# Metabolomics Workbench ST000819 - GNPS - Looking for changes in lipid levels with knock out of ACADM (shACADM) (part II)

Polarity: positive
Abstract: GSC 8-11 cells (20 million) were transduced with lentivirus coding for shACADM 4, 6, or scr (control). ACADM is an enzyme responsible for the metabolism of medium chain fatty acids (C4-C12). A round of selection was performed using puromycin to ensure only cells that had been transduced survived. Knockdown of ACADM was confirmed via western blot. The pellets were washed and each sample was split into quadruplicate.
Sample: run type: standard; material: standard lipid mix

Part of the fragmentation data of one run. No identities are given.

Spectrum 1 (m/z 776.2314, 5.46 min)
{"data": [[223.0626, 0.04], [266.9984, 0.04], [281.0500, 0.12], [297.0826, 0.05], [341.0174, 0.10], [355.0681, 0.32], [371.1000, 0.36], [389.1120, 0.02], [429.0872, 0.16], [445.1158, 0.20], [503.1049, 0.11], [519.1368, 0.04], [741.1923, 0.12], [776.2296, 1.00]]}

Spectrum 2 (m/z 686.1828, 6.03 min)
{"data": [[207.0314, 0.03], [223.0630, 0.09], [266.9985, 0.07], [281.0504, 0.19], [297.0808, 0.08], [341.0178, 0.03], [355.0695, 0.64], [371.1007, 0.50], [373.0793, 0.04], [429.0871, 0.11], [447.0990, 0.01], [669.1526, 0.03], [686.1819, 1.00]]}

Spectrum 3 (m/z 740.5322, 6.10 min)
{"data": [[556.5060, 0.10], [557.5084, 0.51], [680.4963, 0.13], [681.4997, 1.00]]}

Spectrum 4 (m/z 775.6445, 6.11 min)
{"data": [[184.0728, 0.23], [717.5872, 1.00], [775.6411, 0.17]]}

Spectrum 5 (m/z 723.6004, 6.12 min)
{"data": [[510.5208, 0.02], [510.5539, 0.01], [534.5224, 0.01], [540.5306, 0.10], [664.5197, 0.25], [723.5956, 1.00]]}

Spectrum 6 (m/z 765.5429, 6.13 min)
{"data": [[458.2304, 0.03], [516.4901, 0.04], [556.5018, 0.22], [580.5393, 0.03], [680.4853, 0.05], [680.5139, 0.04], [736.5673, 0.09], [739.5659, 0.48], [740.5579, 0.07], [765.5343, 1.00]]}

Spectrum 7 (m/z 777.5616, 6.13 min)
{"data": [[184.0736, 0.17], [185.0764, 0.05], [186.0777, 0.02], [718.5915, 0.14], [719.5954, 1.00], [739.5748, 0.03], [777.5591, 0.06]]}

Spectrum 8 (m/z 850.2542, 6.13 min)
{"data": [[223.0643, 0.02], [266.9994, 0.03], [281.0494, 0.06], [297.0837, 0.03], [341.0176, 0.09], [355.0683, 0.29], [371.1001, 0.23], [429.0866, 0.10], [445.1204, 0.14], [503.1118, 0.04], [519.1317, 0.03], [739.5620, 0.03], [815.2092, 0.15], [850.2471, 1.00]]}

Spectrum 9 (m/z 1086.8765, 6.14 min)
{"data": [[184.0730, 0.10], [556.4918, 0.03], [680.5005, 0.09], [717.5889, 1.00], [718.6130, 0.03], [728.5829, 0.03], [739.5679, 0.72], [740.5784, 0.09], [1086.8650, 0.76]]}

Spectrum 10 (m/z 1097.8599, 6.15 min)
{"data": [[556.5086, 0.05], [680.4984, 0.14], [739.5706, 1.00], [740.5645, 0.02], [1097.8600, 0.79]]}

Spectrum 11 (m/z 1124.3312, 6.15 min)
{"data": [[556.5090, 0.05], [680.5075, 0.07], [681.4869, 0.01], [681.5184, 0.01], [739.5672, 0.34], [740.5726, 0.19], [1094.1116, 0.01], [1124.3339, 1.00]]}

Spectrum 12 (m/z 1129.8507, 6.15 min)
{"data": [[680.4745, 0.05], [739.5727, 1.00], [740.5658, 0.22], [740.5837, 0.04], [741.5613, 0.05], [1099.8522, 0.07], [1109.1044, 0.05], [1129.8521, 0.97]]}

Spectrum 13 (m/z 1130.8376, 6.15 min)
{"data": [[680.5243, 0.23], [717.5883, 0.22], [739.5453, 0.11], [739.5736, 1.00], [740.5831, 0.74], [741.5934, 0.11], [1130.8333, 0.35]]}

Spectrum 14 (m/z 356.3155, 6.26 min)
{"data": [[59.0635, 0.16], [88.1133, 1.00], [102.1277, 0.12], [121.0627, 0.07], [161.0978, 0.08], [165.0887, 0.08], [227.1277, 0.39], [249.1844, 0.11], [253.1409, 0.08], [321.2791, 0.09], [339.2050, 0.29], [339.2505, 0.13], [339.2884, 0.09], [339.3259, 0.13]]}

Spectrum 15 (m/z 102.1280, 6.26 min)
{"data": [[57.0764, 0.02], [58.0687, 0.14], [60.0486, 0.79], [60.0847, 0.21], [72.0838, 0.02], [74.0985, 0.08], [102.1291, 1.00]]}

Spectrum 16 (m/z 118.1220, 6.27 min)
{"data": [[58.0680, 0.20], [59.0732, 0.04], [72.0826, 0.17], [74.0637, 0.05], [86.0979, 0.89], [100.1125, 0.06], [101.1226, 0.11], [118.1228, 1.00]]}

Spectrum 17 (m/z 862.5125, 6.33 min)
{"data": [[445.2039, 0.11], [532.2350, 0.28], [715.4569, 0.60], [802.4902, 1.00], [862.5128, 0.11]]}

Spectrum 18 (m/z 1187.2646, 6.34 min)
{"data": [[208.0025, 0.01], [579.5371, 0.03], [620.5403, 0.02], [773.4970, 0.01], [773.5287, 0.10], [774.5307, 0.08], [776.5465, 0.05], [786.5219, 0.16], [791.5086, 0.01], [795.4836, 0.03], [795.5083, 0.02], [1127.2805, 0.01], [1143.6892, 0.01], [1187.2589, 1.00]]}

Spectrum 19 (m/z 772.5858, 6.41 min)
{"data": [[579.5300, 0.04], [580.5398, 0.12], [581.5401, 0.65], [582.5442, 0.32], [583.5463, 1.00], [755.5613, 0.20], [772.5832, 0.36]]}

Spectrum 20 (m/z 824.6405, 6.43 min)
{"data": [[74.0979, 0.03], [327.2952, 0.01], [554.2159, 0.06], [579.5339, 0.17], [580.5365, 0.02], [580.5685, 0.01], [737.4418, 0.03], [764.4995, 0.01], [771.6177, 0.01], [807.4457, 0.02], [821.9827, 0.01], [824.6353, 1.00]]}

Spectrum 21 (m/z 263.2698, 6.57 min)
{"data": [[82.9990, 0.03], [86.0974, 0.11], [100.1132, 0.02], [101.0092, 0.07], [104.9929, 0.03], [115.1375, 0.02], [132.1386, 1.00], [143.0197, 0.04], [143.0559, 0.09], [146.1542, 0.04], [203.0780, 0.07], [203.1130, 0.10], [263.2699, 0.38]]}

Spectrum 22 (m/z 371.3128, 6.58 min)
{"data": [[59.0629, 1.00], [88.1134, 0.26], [89.1145, 0.08], [101.0624, 0.15], [111.0442, 0.09], [129.0543, 0.29], [147.0620, 0.14], [241.1835, 0.09], [259.1897, 0.14], [318.3192, 0.06], [354.2017, 0.08], [354.3442, 0.11], [354.3747, 0.07], [355.0638, 0.11]]}

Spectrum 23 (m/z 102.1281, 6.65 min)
{"data": [[58.0676, 0.13], [60.0482, 0.66], [60.0838, 0.21], [72.0831, 0.02], [74.0988, 0.09], [102.1291, 1.00]]}

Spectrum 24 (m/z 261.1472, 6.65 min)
{"data": [[98.9762, 1.00], [99.9788, 0.28], [139.9991, 0.34], [141.0045, 0.31], [142.0923, 0.15], [158.9965, 0.17], [159.0307, 0.32], [159.9975, 0.43], [160.0357, 0.52], [201.0252, 0.18], [201.0665, 0.18], [226.1385, 0.25], [244.1344, 0.20], [244.1608, 0.17]]}

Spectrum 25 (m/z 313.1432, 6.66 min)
{"data": [[59.0654, 0.15], [91.0544, 0.95], [121.0313, 0.05], [123.0826, 0.04], [149.0223, 1.00], [154.1309, 0.03], [205.0846, 0.35], [212.1273, 0.06], [260.2171, 0.06], [278.1718, 0.05], [278.2204, 0.23], [295.2262, 0.22], [296.2286, 0.43], [313.1428, 0.40]]}

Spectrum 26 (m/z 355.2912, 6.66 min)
{"data": [[59.0628, 0.40], [59.0833, 0.04], [88.1146, 0.11], [102.0946, 0.04], [166.0737, 0.06], [212.1591, 0.05], [234.9091, 0.04], [266.9988, 0.06], [295.1552, 0.05], [295.2091, 0.16], [320.2604, 0.03], [338.1707, 0.10], [338.2189, 0.07], [355.2898, 1.00]]}

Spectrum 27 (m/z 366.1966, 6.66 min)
{"data": [[88.1138, 0.29], [201.0435, 0.11], [279.0935, 1.00], [282.1857, 0.05], [331.2430, 0.02], [366.1985, 0.41]]}

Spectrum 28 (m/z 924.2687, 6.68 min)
{"data": [[221.0845, 0.01], [223.0628, 0.02], [281.0515, 0.04], [297.0828, 0.02], [341.0190, 0.06], [355.0704, 0.22], [371.0998, 0.22], [429.0879, 0.17], [445.1215, 0.11], [503.1130, 0.03], [519.1331, 0.03], [667.1712, 0.01], [889.2319, 0.14], [924.2706, 1.00]]}

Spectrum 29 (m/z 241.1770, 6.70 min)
{"data": [[54.9888, 0.07], [98.9762, 1.00], [140.0026, 0.61], [158.9964, 0.21], [159.0314, 0.17], [180.9792, 0.86], [181.0266, 0.13], [199.1407, 0.06], [200.0197, 0.16], [200.0582, 0.21], [223.1085, 0.11], [223.1628, 0.11], [223.9755, 0.07], [224.1271, 0.09]]}

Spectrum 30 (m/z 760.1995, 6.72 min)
{"data": [[223.0628, 0.05], [266.9931, 0.04], [281.0520, 0.08], [297.0807, 0.03], [341.0142, 0.02], [355.0688, 0.34], [371.0992, 0.38], [373.0752, 0.01], [429.0863, 0.08], [445.1160, 0.04], [447.0974, 0.01], [760.1998, 1.00]]}

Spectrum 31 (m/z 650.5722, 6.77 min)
{"data": [[88.1137, 0.27], [102.1246, 0.01], [563.3928, 0.20], [563.4214, 0.05], [650.5710, 1.00]]}

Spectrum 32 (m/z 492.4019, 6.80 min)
{"data": [[101.1117, 0.02], [102.1282, 1.00], [251.0484, 0.07], [307.1092, 0.14], [363.1731, 0.31], [391.2805, 0.05], [419.2317, 0.18], [475.2970, 0.41], [475.4257, 0.02], [492.4050, 0.84]]}

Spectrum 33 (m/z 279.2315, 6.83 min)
{"data": [[88.1130, 0.37], [98.9766, 0.87], [121.0278, 0.06], [149.0226, 1.00], [158.9954, 0.56], [159.0321, 0.53], [171.0357, 0.04], [173.0490, 0.05], [201.0455, 0.77], [205.0840, 0.15], [219.0222, 0.09], [219.0538, 0.26], [219.0914, 0.13], [279.2291, 0.14]]}

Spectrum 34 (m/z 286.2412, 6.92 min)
{"data": [[59.0632, 0.08], [81.0704, 0.04], [88.1136, 0.06], [121.1002, 0.04], [141.1273, 0.06], [155.1420, 0.05], [205.1956, 0.05], [215.1783, 0.08], [223.2062, 0.05], [233.1904, 0.10], [251.2007, 0.62], [269.2109, 1.00], [269.2483, 0.06], [286.2388, 0.45]]}

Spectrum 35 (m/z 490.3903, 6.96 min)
{"data": [[83.0894, 0.05], [88.1141, 0.02], [100.1132, 0.45], [132.1384, 0.03], [149.0191, 0.01], [157.0908, 0.02], [177.1072, 0.01], [386.0207, 0.05], [391.2894, 0.05], [455.3204, 0.04], [455.3395, 0.01], [490.3900, 1.00]]}

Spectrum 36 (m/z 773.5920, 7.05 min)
{"data": [[184.0720, 0.15], [492.3453, 0.02], [579.5295, 0.03], [601.5164, 0.07], [725.5069, 0.13], [762.5982, 1.00], [763.6035, 0.04], [773.5866, 0.19]]}

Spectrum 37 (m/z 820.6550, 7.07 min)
{"data": [[184.0729, 0.10], [762.5986, 1.00], [820.6524, 0.22]]}

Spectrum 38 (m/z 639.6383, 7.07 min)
{"data": [[88.1140, 0.43], [264.2693, 0.07], [282.2788, 0.01], [516.5097, 0.02], [534.5239, 0.25], [552.5341, 0.10], [639.6403, 1.00]]}

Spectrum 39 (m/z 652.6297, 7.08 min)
{"data": [[101.1087, 0.17], [252.2618, 0.03], [253.2755, 0.02], [264.2690, 0.29], [265.2733, 0.15], [282.2805, 0.05], [335.2412, 0.03], [505.5198, 0.02], [516.5263, 0.03], [517.5213, 0.08], [534.5220, 0.22], [535.5276, 1.00], [552.5258, 0.10], [553.5362, 0.43]]}

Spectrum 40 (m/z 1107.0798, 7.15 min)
{"data": [[264.2681, 0.10], [265.2711, 0.09], [517.5175, 0.05], [518.5229, 0.04], [534.5219, 0.39], [535.5266, 1.00], [536.5295, 0.92], [537.5322, 0.33], [552.5352, 0.18], [553.5374, 0.45], [554.3824, 0.03], [554.5419, 0.48], [555.5419, 0.17], [1107.0726, 0.99]]}

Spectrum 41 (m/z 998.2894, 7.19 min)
{"data": [[223.0635, 0.01], [281.0492, 0.04], [297.0813, 0.01], [341.0175, 0.04], [355.0698, 0.12], [371.1000, 0.15], [415.0403, 0.01], [429.0883, 0.11], [445.1199, 0.10], [503.1096, 0.06], [519.1342, 0.02], [579.5325, 0.01], [963.2493, 0.10], [998.2838, 1.00]]}

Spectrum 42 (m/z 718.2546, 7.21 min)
{"data": [[132.1351, 0.07], [184.0735, 1.00], [185.0772, 0.11], [579.5344, 0.47], [611.2550, 0.77], [629.2588, 0.20], [701.4398, 0.09]]}

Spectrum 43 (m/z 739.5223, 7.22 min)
{"data": [[445.2010, 0.01], [543.1779, 0.04], [568.2054, 0.01], [579.5331, 0.31], [586.2205, 0.11], [599.2128, 0.01], [602.4378, 0.01], [604.3812, 0.01], [629.2614, 0.02], [679.5079, 0.02], [680.5002, 0.02], [715.4465, 0.01], [715.4736, 0.01], [739.5261, 1.00]]}

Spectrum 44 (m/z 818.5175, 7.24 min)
{"data": [[445.1995, 0.04], [488.2438, 0.02], [715.4576, 0.15], [758.4994, 1.00], [776.5131, 0.02], [818.5205, 0.46]]}

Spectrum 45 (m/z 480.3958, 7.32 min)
{"data": [[88.1135, 0.58], [89.1174, 0.22], [90.1203, 0.03], [177.0905, 0.03], [207.0347, 0.02], [223.0595, 0.03], [357.0683, 0.03], [373.1009, 0.03], [427.3616, 0.02], [445.3654, 0.12], [463.1133, 0.04], [463.3762, 0.32], [463.4579, 0.04], [480.3983, 1.00]]}

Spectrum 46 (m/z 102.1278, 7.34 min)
{"data": [[57.0732, 0.01], [58.0690, 0.12], [60.0479, 0.54], [60.0846, 0.21], [72.0833, 0.02], [74.0992, 0.07], [84.0833, 0.02], [102.1291, 1.00]]}

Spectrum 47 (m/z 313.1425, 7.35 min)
{"data": [[59.0653, 0.08], [88.1126, 0.05], [91.0556, 0.73], [149.0227, 1.00], [165.1320, 0.05], [205.0837, 0.28], [235.1982, 0.04], [260.2086, 0.04], [278.2230, 0.07], [295.1781, 0.14], [295.2196, 0.04], [296.1907, 0.06], [296.2289, 0.38], [313.1438, 0.75]]}

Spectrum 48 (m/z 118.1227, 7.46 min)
{"data": [[58.0686, 0.17], [59.0757, 0.02], [72.0835, 0.18], [74.0617, 0.07], [86.0981, 0.91], [100.1147, 0.06], [101.1207, 0.11], [118.1240, 1.00]]}

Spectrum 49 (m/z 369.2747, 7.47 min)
{"data": [[59.0655, 0.60], [88.1139, 1.00], [89.1143, 0.16], [189.0373, 0.06], [209.1428, 0.19], [249.1705, 0.27], [308.9514, 0.08], [309.1512, 0.15], [352.2714, 0.86]]}

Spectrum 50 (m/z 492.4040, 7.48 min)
{"data": [[88.1127, 0.03], [102.1289, 1.00], [149.0182, 0.03], [251.0504, 0.03], [307.1069, 0.06], [325.2223, 0.02], [363.1722, 0.22], [391.2903, 0.03], [419.2358, 0.12], [457.3127, 0.02], [475.3034, 0.25], [492.4059, 0.69]]}

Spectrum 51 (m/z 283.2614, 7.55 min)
{"data": [[88.1121, 0.15], [102.9684, 0.34], [114.9620, 1.00], [140.0714, 0.19], [163.0221, 0.19], [171.0220, 0.20], [196.1368, 0.10], [200.0915, 0.12], [227.0881, 0.52], [229.1655, 0.11], [265.1757, 0.12], [265.2104, 0.19], [265.2596, 0.12], [283.2585, 0.18]]}

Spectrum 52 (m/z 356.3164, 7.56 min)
{"data": [[88.1134, 1.00], [102.1295, 0.20], [165.0928, 0.10], [227.1247, 0.32], [249.1856, 0.20], [255.1273, 0.08], [293.2068, 0.09], [321.2779, 0.09], [339.1887, 0.14], [339.2105, 0.14], [339.2625, 0.17], [339.2833, 0.21], [339.3249, 0.13], [356.3114, 0.91]]}

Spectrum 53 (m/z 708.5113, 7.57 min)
{"data": [[495.2653, 0.07], [551.3086, 0.02], [551.3360, 0.07], [579.5466, 0.01], [593.5157, 0.02], [607.3880, 0.20], [663.4453, 0.25], [663.4678, 0.12], [691.4719, 0.02], [708.5090, 1.00]]}

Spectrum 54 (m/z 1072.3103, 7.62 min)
{"data": [[266.9982, 0.01], [281.0501, 0.03], [297.0847, 0.01], [341.0232, 0.03], [355.0703, 0.13], [371.1010, 0.11], [429.0921, 0.08], [445.1220, 0.07], [503.1087, 0.04], [519.1345, 0.02], [577.1292, 0.01], [1021.2260, 0.01], [1037.2734, 0.08], [1072.2998, 1.00]]}

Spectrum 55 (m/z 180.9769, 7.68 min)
{"data": [[54.9891, 0.08], [61.0638, 0.04], [63.9290, 0.04], [71.9557, 0.03], [98.9766, 1.00], [105.0327, 0.03], [116.9866, 0.05], [121.1265, 0.19], [122.9808, 0.08], [123.0788, 0.11], [139.0864, 0.08], [140.0007, 0.31], [164.1286, 0.02], [164.1403, 0.04]]}

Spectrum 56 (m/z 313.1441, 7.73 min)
{"data": [[59.0631, 0.05], [91.0556, 0.83], [109.0644, 0.03], [149.0226, 1.00], [170.0733, 0.05], [192.9769, 0.03], [205.0849, 0.29], [239.0610, 0.02], [271.1752, 0.03], [271.9497, 0.03], [278.2204, 0.10], [295.2306, 0.03], [296.1735, 0.03], [296.2254, 0.21]]}

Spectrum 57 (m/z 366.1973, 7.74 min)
{"data": [[88.1135, 0.38], [201.0436, 0.10], [279.0934, 1.00], [282.1745, 0.02], [331.2798, 0.03], [349.2296, 0.02], [366.1993, 0.30]]}

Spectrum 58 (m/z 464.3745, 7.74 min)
{"data": [[74.0986, 0.77], [88.1139, 0.04], [102.1297, 0.02], [147.0641, 0.02], [149.0241, 0.03], [171.1332, 0.03], [343.0154, 0.09], [417.3237, 0.02], [429.4175, 0.03], [431.0821, 0.07], [447.0948, 0.03], [447.1204, 0.10], [447.3487, 0.02], [464.3719, 1.00]]}

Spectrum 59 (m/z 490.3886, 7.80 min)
{"data": [[83.0874, 0.04], [88.1164, 0.06], [100.1129, 0.46], [149.0234, 0.03], [285.2358, 0.02], [391.2892, 0.02], [430.0162, 0.02], [455.2132, 0.02], [455.3441, 0.11], [473.1426, 0.02], [473.2596, 0.07], [473.3434, 0.04], [473.3784, 0.02], [490.3895, 1.00]]}

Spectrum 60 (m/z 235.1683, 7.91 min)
{"data": [[57.0736, 0.03], [86.0984, 0.02], [98.9763, 0.01], [101.1218, 0.01], [118.1228, 0.13], [119.0859, 0.01], [123.0471, 0.01], [145.1031, 0.01], [163.0764, 0.01], [179.1069, 0.13], [217.1030, 0.01], [217.1942, 0.01], [218.1091, 0.01], [235.1685, 1.00]]}

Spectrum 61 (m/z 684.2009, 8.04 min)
{"data": [[147.0649, 0.01], [207.0323, 0.02], [221.0838, 0.04], [266.9983, 0.02], [281.0511, 0.03], [295.1025, 0.01], [341.0173, 0.15], [355.0697, 0.09], [400.9843, 0.01], [429.0882, 0.24], [445.1216, 0.01], [475.0056, 0.01], [489.0541, 0.01], [684.2018, 1.00]]}

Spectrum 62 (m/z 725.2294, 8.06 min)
{"data": [[59.0629, 0.09], [335.1133, 0.02], [335.1293, 0.12], [335.2184, 0.02], [413.2701, 0.09], [627.5553, 0.03], [628.9678, 0.03], [662.8936, 0.02], [662.9517, 0.02], [662.9935, 0.04], [663.1226, 0.02], [664.9501, 0.03], [689.1473, 0.05], [725.2282, 1.00]]}

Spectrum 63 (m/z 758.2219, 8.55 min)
{"data": [[147.0652, 0.01], [207.0319, 0.01], [221.0835, 0.03], [266.9991, 0.01], [281.0500, 0.14], [295.1023, 0.01], [326.9648, 0.01], [341.0173, 0.06], [355.0696, 0.04], [415.0357, 0.04], [429.0886, 0.08], [503.1067, 0.11], [741.1910, 0.01], [758.2202, 1.00]]}

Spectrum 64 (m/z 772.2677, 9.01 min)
{"data": [[147.0703, 0.01], [207.0329, 0.04], [221.0842, 0.17], [281.0480, 0.06], [295.1037, 0.18], [355.0699, 0.03], [369.1211, 0.14], [443.1360, 0.04], [711.9871, 0.02], [712.1251, 0.02], [737.5065, 0.01], [755.2254, 0.02], [755.2397, 0.02], [772.2714, 1.00]]}

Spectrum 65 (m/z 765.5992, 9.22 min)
{"data": [[343.2581, 0.02], [580.5333, 0.16], [664.6444, 0.04], [680.6164, 1.00], [683.6290, 0.09], [703.6042, 0.12], [765.5939, 0.96]]}

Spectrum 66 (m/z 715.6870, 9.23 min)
{"data": [[59.0645, 0.20], [59.0772, 0.03], [59.0902, 0.01], [445.2050, 0.17], [715.6810, 1.00]]}

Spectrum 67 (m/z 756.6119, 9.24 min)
{"data": [[337.2400, 0.15], [397.2951, 0.02], [416.3071, 0.01], [696.5802, 0.32], [756.6035, 1.00]]}

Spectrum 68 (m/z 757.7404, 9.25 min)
{"data": [[83.0880, 0.01], [100.1135, 0.21], [337.2415, 0.10], [338.2440, 0.07], [361.3711, 0.01], [397.2946, 0.01], [398.3030, 0.02], [416.3032, 0.01], [417.3107, 0.01], [637.5447, 0.01], [696.5829, 0.03], [697.5886, 0.37], [755.3055, 0.01], [757.7385, 1.00]]}

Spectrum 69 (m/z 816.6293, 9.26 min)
{"data": [[337.2402, 0.05], [696.5854, 0.17], [754.5405, 0.05], [756.6035, 1.00], [757.6060, 0.04], [816.6239, 0.10]]}

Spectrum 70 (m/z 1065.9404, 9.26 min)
{"data": [[149.0237, 0.14], [167.0325, 0.04], [261.1461, 0.04], [279.1501, 0.04], [279.1643, 0.06], [360.3524, 0.04], [391.2819, 1.00], [392.2772, 0.04], [408.3120, 0.06], [640.6268, 0.96], [658.6373, 0.07], [675.6702, 0.32], [680.6105, 0.15], [1065.9424, 0.41]]}

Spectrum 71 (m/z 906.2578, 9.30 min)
{"data": [[207.0320, 0.01], [221.0840, 0.03], [266.9981, 0.01], [281.0505, 0.03], [295.1025, 0.01], [341.0166, 0.04], [355.0689, 0.11], [415.0349, 0.01], [429.0872, 0.16], [503.1062, 0.02], [577.1196, 0.01], [651.1468, 0.01], [889.2335, 0.01], [906.2570, 1.00]]}

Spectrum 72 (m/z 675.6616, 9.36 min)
{"data": [[360.3517, 0.14], [640.6271, 1.00], [658.6397, 0.03], [675.6638, 0.14]]}

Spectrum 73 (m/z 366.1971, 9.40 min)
{"data": [[88.1125, 0.51], [201.0450, 0.09], [279.0928, 1.00], [331.2556, 0.03], [366.1987, 0.31]]}

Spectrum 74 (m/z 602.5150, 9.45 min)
{"data": [[88.1134, 0.48], [212.1200, 0.02], [525.2221, 0.01], [555.2640, 0.01], [602.5161, 1.00]]}

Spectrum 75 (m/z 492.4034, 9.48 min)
{"data": [[102.1287, 1.00], [307.1099, 0.02], [363.1720, 0.06], [391.2825, 0.02], [419.2348, 0.05], [475.2980, 0.11], [492.4048, 0.64]]}

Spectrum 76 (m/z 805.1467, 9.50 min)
{"data": [[371.0975, 0.01], [414.2678, 0.02], [499.6796, 0.03], [500.6869, 0.27], [501.6926, 0.17], [502.7023, 0.03], [611.8853, 0.01], [612.8815, 0.15], [613.8881, 0.06], [700.8254, 0.02], [742.9811, 0.01], [743.4474, 0.02], [745.1697, 0.01], [805.1467, 1.00]]}

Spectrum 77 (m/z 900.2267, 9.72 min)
{"data": [[253.3094, 0.02], [254.3201, 0.01], [594.7487, 0.02], [594.7696, 0.01], [595.7593, 0.11], [596.7718, 0.12], [597.7772, 0.07], [598.7858, 0.02], [610.8751, 0.02], [611.8785, 0.16], [612.8852, 0.04], [613.8844, 0.01], [823.5743, 0.01], [900.2245, 1.00]]}

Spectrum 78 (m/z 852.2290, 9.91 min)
{"data": [[546.7587, 0.02], [547.7661, 0.20], [548.7713, 0.20], [549.7770, 0.09], [550.7840, 0.01], [610.8755, 0.01], [611.8796, 0.15], [612.8843, 0.09], [613.8917, 0.03], [852.2268, 1.00]]}

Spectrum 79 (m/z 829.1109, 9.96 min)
{"data": [[88.1131, 0.18], [577.8496, 0.02], [659.9368, 0.02], [742.0081, 0.33], [829.1136, 1.00]]}

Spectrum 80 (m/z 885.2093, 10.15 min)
{"data": [[579.8198, 0.08], [580.8275, 1.00], [581.8331, 0.59], [582.8380, 0.05], [611.8783, 0.04], [612.8848, 0.55], [613.8907, 0.27], [614.8969, 0.02], [885.1995, 0.09]]}

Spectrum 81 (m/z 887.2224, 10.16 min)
{"data": [[580.8245, 0.03], [581.8360, 0.57], [582.8387, 1.00], [583.8406, 0.06], [612.8838, 0.02], [613.8913, 0.24], [614.8954, 0.55]]}

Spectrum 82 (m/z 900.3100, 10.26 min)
{"data": [[594.8436, 0.02], [595.8494, 0.24], [596.8562, 0.22], [597.8626, 0.08], [598.8659, 0.01], [610.8716, 0.01], [611.8782, 0.14], [612.8837, 0.11], [613.8898, 0.04], [900.3096, 1.00]]}

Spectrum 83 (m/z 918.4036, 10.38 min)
{"data": [[611.9036, 0.06], [612.8818, 0.35], [613.8873, 1.00], [614.8956, 0.46], [615.3276, 0.15], [615.5215, 0.05], [615.8942, 0.09], [915.4051, 0.04]]}

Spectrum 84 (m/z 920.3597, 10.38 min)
{"data": [[612.8849, 0.02], [613.8906, 0.25], [614.8934, 0.46], [615.8964, 0.49], [616.9028, 0.04], [917.4059, 0.01], [920.3485, 1.00]]}

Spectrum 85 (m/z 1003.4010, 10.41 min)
{"data": [[102.1288, 0.60], [103.0874, 0.04], [103.1320, 0.09], [613.8973, 0.03], [918.2740, 0.13], [921.2933, 1.00]]}

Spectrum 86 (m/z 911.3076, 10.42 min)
{"data": [[605.8407, 0.01], [606.8482, 0.16], [607.8542, 0.19], [608.8599, 0.18], [609.8660, 0.14], [610.8725, 0.11], [611.8797, 0.08], [612.8843, 0.05], [613.8901, 0.02], [911.3080, 1.00]]}

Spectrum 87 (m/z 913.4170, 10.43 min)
{"data": [[607.8507, 0.09], [608.8597, 0.87], [609.8668, 1.00], [610.8728, 0.87], [611.8795, 0.59], [612.8849, 0.37], [613.8904, 0.16], [910.3845, 0.02]]}

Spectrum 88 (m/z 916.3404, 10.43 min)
{"data": [[610.8731, 0.08], [611.8780, 0.54], [612.8846, 0.49], [613.8909, 0.26], [614.8948, 0.03], [916.3362, 1.00]]}

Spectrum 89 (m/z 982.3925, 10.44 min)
{"data": [[88.1134, 0.09], [429.0976, 0.01], [611.8723, 0.02], [612.8892, 0.02], [613.8946, 0.01], [922.3022, 0.08], [923.3055, 0.11], [924.3051, 0.13], [965.7403, 0.01], [982.3892, 1.00]]}

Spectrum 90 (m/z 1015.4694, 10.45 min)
{"data": [[100.1137, 0.01], [115.0886, 0.02], [116.1450, 0.33], [117.1085, 0.01], [117.1463, 0.02], [118.1260, 0.04], [614.9015, 0.02], [914.3282, 0.26], [921.3023, 0.04], [923.3414, 0.08], [954.3849, 0.06], [955.2986, 0.04], [955.5081, 0.04], [1015.4570, 1.00]]}

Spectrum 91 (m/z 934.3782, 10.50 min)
{"data": [[612.8844, 0.02], [613.8905, 0.23], [614.8947, 0.02], [628.9133, 0.04], [629.9199, 0.43], [630.9238, 0.04], [934.3793, 1.00]]}
